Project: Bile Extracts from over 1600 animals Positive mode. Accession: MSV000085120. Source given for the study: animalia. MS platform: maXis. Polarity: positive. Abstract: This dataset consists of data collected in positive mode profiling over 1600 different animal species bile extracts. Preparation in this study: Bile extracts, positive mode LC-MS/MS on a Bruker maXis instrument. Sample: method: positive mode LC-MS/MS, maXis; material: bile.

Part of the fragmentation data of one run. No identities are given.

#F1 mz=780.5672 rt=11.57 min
183.074, 6; 200.925, 4; 200.948, 5; 226.940, 7; 239.129, 6; 270.966, 6; 270.988, 6; 373.226, 4; 377.283, 4; 379.912, 4; 644.383, 5; 644.589, 100; 645.507, 14; 645.608, 37; 646.596, 13; 647.575, 6; 647.608, 6; 670.614, 4; 776.598, 9

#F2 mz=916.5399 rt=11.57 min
158.966, 23; 159.974, 6; 200.954, 6; 226.951, 100; 279.157, 4; 294.918, 4; 294.944, 10; 610.882, 4; 644.600, 13; 645.574, 6; 645.607, 10; 646.541, 4; 646.589, 5

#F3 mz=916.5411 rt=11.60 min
158.963, 48; 226.952, 100; 227.954, 6; 230.034, 4; 270.967, 5; 281.172, 4; 294.917, 5; 294.944, 5; 320.942, 4; 333.030, 4; 437.178, 6; 526.918, 4; 597.971, 4; 644.581, 20; 645.421, 4; 645.576, 10; 671.551, 4; 713.014, 4; 850.682, 5

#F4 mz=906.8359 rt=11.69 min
126.062, 2; 158.963, 9; 226.882, 2; 226.954, 100; 227.955, 7; 285.119, 2; 294.942, 9; 298.013, 3; 362.928, 32; 364.895, 2; 430.833, 4; 430.910, 19; 431.932, 3; 447.361, 2; 498.894, 7; 529.503, 3; 566.905, 3; 670.576, 2; 903.789, 3

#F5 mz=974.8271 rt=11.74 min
135.000, 5; 158.963, 6; 226.951, 100; 227.955, 5; 294.932, 11; 362.864, 5; 362.920, 29; 382.922, 3; 397.252, 4; 430.790, 3; 430.916, 32; 431.911, 9; 432.917, 5; 498.904, 15; 499.921, 4; 500.974, 4; 522.256, 4; 566.877, 6; 634.875, 8; 732.766, 4; 813.670, 4

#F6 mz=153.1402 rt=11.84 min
123.095, 5; 125.109, 14; 153.141, 100

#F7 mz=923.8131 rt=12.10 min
107.969, 5; 158.943, 5; 176.065, 6; 190.900, 5; 200.944, 7; 226.906, 9; 226.951, 100; 243.943, 9; 270.986, 7; 294.919, 8; 311.927, 12; 312.036, 7; 336.945, 8; 362.928, 19; 379.890, 17; 380.942, 5; 416.930, 5; 430.911, 5; 446.894, 5; 447.877, 10; 447.908, 8; 515.900, 9

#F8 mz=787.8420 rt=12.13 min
124.088, 8; 158.963, 29; 164.017, 9; 176.068, 12; 189.066, 10; 200.950, 14; 211.103, 7; 216.925, 12; 226.913, 19; 226.951, 100; 227.963, 8; 243.941, 45; 270.972, 11; 294.941, 13; 336.912, 7; 362.911, 7; 379.916, 9; 388.938, 7; 446.856, 9; 447.892, 10; 645.448, 13; 649.530, 15

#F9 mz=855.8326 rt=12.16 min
158.964, 15; 184.077, 10; 200.955, 9; 216.927, 4; 226.952, 100; 243.942, 31; 294.939, 6; 310.931, 6; 311.933, 11; 362.922, 15; 378.916, 4; 379.917, 9; 404.917, 7; 430.876, 4; 446.898, 4; 447.906, 11; 457.798, 5; 515.887, 4; 608.868, 5; 670.603, 5; 671.627, 4; 853.660, 4

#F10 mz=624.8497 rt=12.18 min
158.948, 3; 158.971, 10; 200.952, 7; 216.923, 11; 218.910, 5; 226.951, 16; 269.931, 3; 289.942, 4; 329.954, 4; 331.956, 3; 351.960, 4; 393.974, 5; 413.957, 4; 415.949, 3; 455.980, 6; 475.989, 5; 477.986, 9; 539.993, 14; 558.014, 5; 560.257, 5; 622.028, 100; 623.019, 19

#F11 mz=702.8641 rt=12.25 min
158.966, 21; 159.974, 1; 226.952, 100; 227.956, 4; 228.955, 2; 294.937, 2; 362.927, 11; 430.913, 5; 498.912, 1

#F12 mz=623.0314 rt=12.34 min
168.005, 6; 287.944, 7; 289.942, 10; 290.926, 9; 329.956, 10; 331.951, 19; 351.959, 14; 353.952, 10; 393.966, 20; 395.973, 8; 413.977, 17; 415.974, 14; 455.957, 8; 455.994, 21; 457.971, 9; 475.990, 25; 477.983, 33; 540.007, 100; 541.009, 14; 558.016, 40; 559.022, 9; 623.031, 91
